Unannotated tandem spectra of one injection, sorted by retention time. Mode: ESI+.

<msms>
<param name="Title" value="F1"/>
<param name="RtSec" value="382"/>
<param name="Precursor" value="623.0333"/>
<mz_values>393.969 413.977 415.975 455.989 475.996 477.991 540.006 541.012 558.018 623.032</mz_values>
<intensity_values>0.14 0.08 0.10 0.12 0.12 0.26 0.65 0.08 0.24 1.00</intensity_values>
</msms>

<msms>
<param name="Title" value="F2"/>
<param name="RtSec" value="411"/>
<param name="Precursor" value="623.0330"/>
<mz_values>393.970 413.978 415.977 455.986 475.994 477.990 540.008 541.009 558.017 623.033</mz_values>
<intensity_values>0.17 0.11 0.10 0.13 0.18 0.32 0.80 0.11 0.24 1.00</intensity_values>
</msms>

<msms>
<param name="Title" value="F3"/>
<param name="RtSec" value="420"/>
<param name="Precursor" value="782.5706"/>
<mz_values>146.983 184.075 185.081 476.770 577.513 578.519 599.506 600.508 723.496 782.566</mz_values>
<intensity_values>0.09 1.00 0.07 0.03 0.04 0.03 0.07 0.05 0.08 0.14</intensity_values>
</msms>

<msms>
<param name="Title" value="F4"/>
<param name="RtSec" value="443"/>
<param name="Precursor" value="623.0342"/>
<mz_values>331.955 393.970 413.980 415.973 455.991 475.995 477.991 540.006 558.019 623.031</mz_values>
<intensity_values>0.11 0.15 0.10 0.15 0.15 0.17 0.28 0.97 0.32 1.00</intensity_values>
</msms>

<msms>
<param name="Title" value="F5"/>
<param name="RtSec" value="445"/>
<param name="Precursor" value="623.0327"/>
<mz_values>331.954 393.975 415.975 455.986 475.991 477.988 540.006 541.012 558.015 623.030</mz_values>
<intensity_values>0.04 0.06 0.13 0.13 0.16 0.31 0.72 0.05 0.13 1.00</intensity_values>
</msms>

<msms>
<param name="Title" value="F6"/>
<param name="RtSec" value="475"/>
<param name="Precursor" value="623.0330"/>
<mz_values>393.972 413.976 415.976 455.987 475.997 477.991 540.007 541.005 558.019 623.030</mz_values>
<intensity_values>0.17 0.09 0.10 0.15 0.14 0.29 0.92 0.08 0.22 1.00</intensity_values>
</msms>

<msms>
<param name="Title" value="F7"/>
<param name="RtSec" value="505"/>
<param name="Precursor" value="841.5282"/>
<mz_values>184.075 185.076 654.605 782.562 783.570 784.583 808.571 837.626 837.676 838.623</mz_values>
<intensity_values>1.00 0.19 0.11 0.42 0.23 0.15 0.10 0.12 0.12 0.17</intensity_values>
</msms>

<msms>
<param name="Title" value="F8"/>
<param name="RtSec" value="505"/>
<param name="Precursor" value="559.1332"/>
<mz_values>225.043 357.068 358.076 559.133</mz_values>
<intensity_values>0.05 0.04 0.04 1.00</intensity_values>
</msms>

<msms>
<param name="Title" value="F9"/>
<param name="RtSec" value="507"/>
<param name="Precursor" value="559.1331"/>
<mz_values>203.105 223.062 225.048 283.043 301.059 357.066 559.130</mz_values>
<intensity_values>0.03 0.03 0.08 0.03 0.03 0.05 1.00</intensity_values>
</msms>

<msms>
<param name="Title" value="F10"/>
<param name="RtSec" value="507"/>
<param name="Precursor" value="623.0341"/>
<mz_values>393.970 415.971 455.990 457.983 475.992 477.988 540.007 541.009 558.018 623.030</mz_values>
<intensity_values>0.12 0.13 0.08 0.09 0.08 0.23 0.76 0.10 0.15 1.00</intensity_values>
</msms>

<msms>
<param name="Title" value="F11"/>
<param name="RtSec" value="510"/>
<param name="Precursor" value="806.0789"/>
<mz_values>184.075 185.076 625.513 627.547 748.563 749.505 750.515 751.524 802.682 803.650</mz_values>
<intensity_values>1.00 0.09 0.10 0.04 0.04 0.52 0.13 0.06 0.12 0.04</intensity_values>
</msms>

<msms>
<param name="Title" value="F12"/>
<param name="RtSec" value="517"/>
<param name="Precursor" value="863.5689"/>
<mz_values>146.983 184.074 502.329 603.531 604.538 749.518 750.514 808.582 809.582 810.596</mz_values>
<intensity_values>0.12 0.25 0.10 0.19 0.14 0.23 0.10 1.00 0.33 0.11</intensity_values>
</msms>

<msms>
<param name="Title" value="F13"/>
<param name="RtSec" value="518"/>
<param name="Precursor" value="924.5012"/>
<mz_values>146.985 749.489 750.503 782.565 783.572 807.636 808.581 809.584 810.591 811.598</mz_values>
<intensity_values>0.08 0.15 0.11 0.10 0.11 0.08 1.00 0.31 0.14 0.14</intensity_values>
</msms>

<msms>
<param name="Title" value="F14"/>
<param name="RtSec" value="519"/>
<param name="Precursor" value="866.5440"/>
<mz_values>184.075 603.531 625.513 626.517 749.505 808.582 809.583 809.647 810.598 866.533</mz_values>
<intensity_values>0.14 0.20 0.16 0.10 0.30 1.00 0.51 0.14 0.21 0.11</intensity_values>
</msms>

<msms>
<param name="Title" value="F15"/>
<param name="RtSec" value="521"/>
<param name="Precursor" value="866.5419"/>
<mz_values>603.533 625.523 749.499 750.509 782.573 808.579 809.581 810.595 811.598 866.548</mz_values>
<intensity_values>0.20 0.11 0.19 0.15 0.09 1.00 0.44 0.18 0.10 0.21</intensity_values>
</msms>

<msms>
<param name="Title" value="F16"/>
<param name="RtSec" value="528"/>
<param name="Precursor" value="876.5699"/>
<mz_values>184.075 305.982 506.359 603.530 625.518 749.510 750.505 808.580 809.583 810.592</mz_values>
<intensity_values>0.69 0.11 0.16 0.09 0.17 0.31 0.11 1.00 0.21 0.16</intensity_values>
</msms>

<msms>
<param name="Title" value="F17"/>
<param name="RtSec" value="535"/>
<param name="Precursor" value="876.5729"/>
<mz_values>86.098 184.074 275.971 625.519 749.504 750.519 751.522 808.581 809.581 810.588</mz_values>
<intensity_values>0.09 1.00 0.11 0.09 0.22 0.13 0.11 0.97 0.48 0.21</intensity_values>
</msms>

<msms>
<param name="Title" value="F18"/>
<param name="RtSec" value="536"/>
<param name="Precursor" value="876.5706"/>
<mz_values>184.075 506.357 625.515 626.527 749.505 750.504 808.581 809.581 810.584 811.598</mz_values>
<intensity_values>1.00 0.09 0.12 0.08 0.23 0.11 0.89 0.39 0.23 0.09</intensity_values>
</msms>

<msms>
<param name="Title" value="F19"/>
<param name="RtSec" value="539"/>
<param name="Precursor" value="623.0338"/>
<mz_values>331.955 393.970 413.979 455.991 475.996 477.988 540.004 541.003 558.018 623.029</mz_values>
<intensity_values>0.09 0.20 0.12 0.15 0.21 0.33 0.83 0.12 0.25 1.00</intensity_values>
</msms>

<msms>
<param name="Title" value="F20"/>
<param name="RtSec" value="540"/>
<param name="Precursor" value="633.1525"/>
<mz_values>223.067 283.049 287.010 355.067 356.070 357.074 358.061 361.030 371.100 633.148</mz_values>
<intensity_values>0.01 0.02 0.02 0.03 0.03 0.04 0.02 0.02 0.01 1.00</intensity_values>
</msms>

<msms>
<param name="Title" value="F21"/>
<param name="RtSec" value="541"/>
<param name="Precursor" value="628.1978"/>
<mz_values>223.064 225.046 267.001 281.053 285.012 299.059 355.071 356.071 357.071 359.031</mz_values>
<intensity_values>0.39 0.25 0.31 0.19 0.25 0.23 1.00 0.50 0.19 0.21</intensity_values>
</msms>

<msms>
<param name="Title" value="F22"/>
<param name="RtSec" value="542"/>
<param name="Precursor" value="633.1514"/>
<mz_values>123.043 223.065 267.004 283.043 299.061 355.068 356.073 357.072 359.030 633.148</mz_values>
<intensity_values>0.02 0.02 0.03 0.02 0.02 0.02 0.02 0.03 0.03 1.00</intensity_values>
</msms>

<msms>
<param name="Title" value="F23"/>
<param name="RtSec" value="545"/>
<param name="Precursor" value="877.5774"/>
<mz_values>184.074 502.322 506.361 625.505 749.510 751.506 808.581 809.588 810.611 811.606</mz_values>
<intensity_values>1.00 0.06 0.06 0.04 0.15 0.05 0.49 0.21 0.06 0.04</intensity_values>
</msms>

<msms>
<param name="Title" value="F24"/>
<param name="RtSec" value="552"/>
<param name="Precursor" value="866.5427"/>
<mz_values>184.074 603.532 605.557 749.508 751.515 808.578 809.579 810.594 811.587 866.536</mz_values>
<intensity_values>0.23 0.14 0.10 0.32 0.12 1.00 0.55 0.23 0.08 0.17</intensity_values>
</msms>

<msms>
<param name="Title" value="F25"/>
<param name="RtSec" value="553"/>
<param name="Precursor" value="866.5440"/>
<mz_values>184.075 604.537 605.550 625.508 749.509 808.580 809.586 810.593 811.582 866.535</mz_values>
<intensity_values>0.16 0.09 0.11 0.10 0.22 1.00 0.43 0.20 0.10 0.32</intensity_values>
</msms>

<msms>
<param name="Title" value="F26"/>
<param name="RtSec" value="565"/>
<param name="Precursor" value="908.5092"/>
<mz_values>184.076 283.018 289.987 303.991 305.982 306.980 796.623 836.669 837.666 908.509</mz_values>
<intensity_values>0.20 0.16 0.06 0.16 1.00 0.21 0.05 0.06 0.09 0.76</intensity_values>
</msms>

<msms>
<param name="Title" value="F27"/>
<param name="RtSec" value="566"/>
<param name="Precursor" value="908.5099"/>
<mz_values>184.073 283.017 303.985 305.981 306.982 307.981 837.664 838.677 906.508 908.501</mz_values>
<intensity_values>0.15 0.23 0.09 1.00 0.11 0.09 0.08 0.10 0.12 0.83</intensity_values>
</msms>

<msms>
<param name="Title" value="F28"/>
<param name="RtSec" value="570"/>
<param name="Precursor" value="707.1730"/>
<mz_values>184.074 225.054 266.993 299.061 355.066 357.067 429.091 431.088 703.526 707.166</mz_values>
<intensity_values>0.10 0.04 0.05 0.03 0.05 0.04 0.04 0.05 0.05 1.00</intensity_values>
</msms>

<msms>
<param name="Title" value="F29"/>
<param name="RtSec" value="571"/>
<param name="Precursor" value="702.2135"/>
<mz_values>184.074 223.068 281.052 297.084 299.060 355.069 356.070 359.029 371.099 429.089</mz_values>
<intensity_values>0.36 0.49 0.23 0.26 0.27 1.00 0.37 0.24 0.30 0.44</intensity_values>
</msms>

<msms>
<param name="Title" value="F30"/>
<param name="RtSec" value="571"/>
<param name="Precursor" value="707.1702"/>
<mz_values>184.075 282.053 341.015 356.072 357.064 358.072 359.029 360.028 372.103 707.167</mz_values>
<intensity_values>0.03 0.02 0.01 0.04 0.04 0.03 0.01 0.01 0.01 1.00</intensity_values>
</msms>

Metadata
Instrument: maXis
Run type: blank
Project: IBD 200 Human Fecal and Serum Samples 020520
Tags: human, fecal, IBD
Accession: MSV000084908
